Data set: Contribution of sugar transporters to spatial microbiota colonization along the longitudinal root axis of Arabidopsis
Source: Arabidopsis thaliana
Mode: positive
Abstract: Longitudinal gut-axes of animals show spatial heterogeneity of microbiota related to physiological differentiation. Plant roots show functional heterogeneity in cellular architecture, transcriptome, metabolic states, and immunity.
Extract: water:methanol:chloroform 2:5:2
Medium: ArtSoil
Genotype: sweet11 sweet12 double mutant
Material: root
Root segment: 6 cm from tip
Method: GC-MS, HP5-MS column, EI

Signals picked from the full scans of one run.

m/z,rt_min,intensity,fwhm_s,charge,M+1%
147.1,20.74,2.2e5,3,1,16
73.1,20.74,1.4e5,2,1,9
207.0,20.74,1.1e5,2,1,21
295.1,20.74,7.4e4,2,1,34
341.0,20.74,5.5e4,2,1,34
267.0,20.74,2.9e4,2,1,26
415.1,20.74,2.5e4,2,1,42
355.1,20.74,2.4e5,2,1,35
429.1,20.74,2.0e5,2,1,42
281.0,20.74,1.8e5,2,1,28
503.2,20.74,7.2e4,2,1,51
431.1,20.74,6.0e4,2,1,31
369.1,20.74,3.6e4,2,1,40
505.1,20.74,2.7e4,2,1,34
401.0,20.74,2.4e4,2,1,36
327.0,20.74,2.1e4,2,1,29
267.2,21.12,2.5e4,1,1,19
267.2,21.20,2.7e4,3,1,24
204.1,21.40,1.5e5,2,1,22
73.1,21.40,7.6e4,2,-,-
239.1,21.40,7.4e4,2,1,16
217.1,21.40,6.1e4,2,-,-
103.0,21.40,2.0e4,2,1,13
355.1,21.47,2.0e5,2,1,35
221.1,21.47,1.9e5,2,1,22
281.0,21.47,1.5e5,2,1,28
429.1,21.47,1.4e5,2,1,44
73.1,21.47,1.2e5,2,1,10
295.1,21.47,6.3e4,2,-,-
341.0,21.47,4.5e4,2,1,33
369.1,21.47,3.2e4,2,1,36
267.0,21.47,2.4e4,2,1,26
296.1,21.47,2.2e4,2,-,-
503.2,21.47,5.3e4,2,1,50
505.1,21.47,1.9e4,2,1,39
204.1,21.61,9.6e4,2,1,21
217.1,21.62,4.0e4,3,-,-
191.1,21.63,2.6e4,2,1,21
73.1,21.95,1.3e5,2,1,10
169.0,21.95,3.8e4,1,1,15
129.0,21.95,3.5e4,2,1,18
103.0,21.95,3.2e4,2,1,12
324.2,21.95,1.3e5,2,1,30
361.2,21.95,1.2e5,2,1,32
217.1,21.95,1.0e5,2,-,-
271.1,21.95,3.6e4,2,1,23
243.1,21.95,3.4e4,1,1,25
450.2,21.95,2.9e4,2,1,42
218.1,21.95,2.7e4,2,-,-
204.1,21.99,1.6e5,2,1,21
191.1,21.99,3.2e4,2,-,-
73.1,22.15,9.1e4,3,1,10
355.1,22.15,1.4e5,2,1,36
221.1,22.15,1.3e5,2,1,24
281.0,22.15,1.0e5,2,1,29
295.1,22.15,4.6e4,2,1,31
341.0,22.15,3.1e4,2,1,37
429.1,22.16,9.8e4,2,1,43
503.1,22.16,3.3e4,2,1,49
369.1,22.16,2.3e4,2,1,40
361.2,22.18,2.7e4,2,1,35
341.0,22.88,2.0e4,2,1,34
221.1,22.88,7.7e4,2,1,23
355.1,22.88,7.3e4,2,1,36
281.0,22.88,6.5e4,2,1,28
295.1,22.88,2.5e4,2,-,-
429.1,22.88,5.4e4,2,1,41
503.2,22.88,2.0e4,2,1,48
297.1,23.06,2.4e4,2,1,31
129.1,23.32,2.1e4,2,-,-
129.1,23.52,2.6e4,2,-,-
83.1,23.52,3.4e4,2,1,11
255.2,23.52,2.4e4,2,1,25
394.4,23.52,2.0e4,2,1,36
393.2,23.68,2.5e4,2,1,41
221.1,23.70,5.0e4,3,1,25
429.1,23.70,3.2e4,3,1,45
355.1,23.71,4.7e4,3,1,36
281.0,23.71,4.6e4,3,1,28
129.1,23.92,1.5e5,2,1,18
381.4,23.92,6.6e4,2,1,33
73.1,23.92,5.6e4,3,-,-
145.1,23.92,5.0e4,2,-,-
121.1,23.92,5.0e4,2,-,-
95.1,23.92,4.8e4,2,-,-
255.2,23.92,4.6e4,2,1,20
107.1,23.92,4.1e4,2,-,-
119.1,23.92,4.0e4,2,-,-
159.1,23.92,3.7e4,2,-,-
133.1,23.92,3.7e4,2,-,-
161.1,23.92,3.5e4,2,-,-
109.1,23.92,3.4e4,2,1,16
105.1,23.92,3.3e4,2,-,-
275.2,23.92,3.1e4,2,1,24
217.1,23.92,3.1e4,3,-,-
135.1,23.92,3.0e4,2,-,-
160.1,23.92,3.0e4,2,-,-
163.1,23.92,2.9e4,2,1,19
149.1,23.92,2.7e4,3,1,16
143.1,23.92,2.6e4,2,-,-
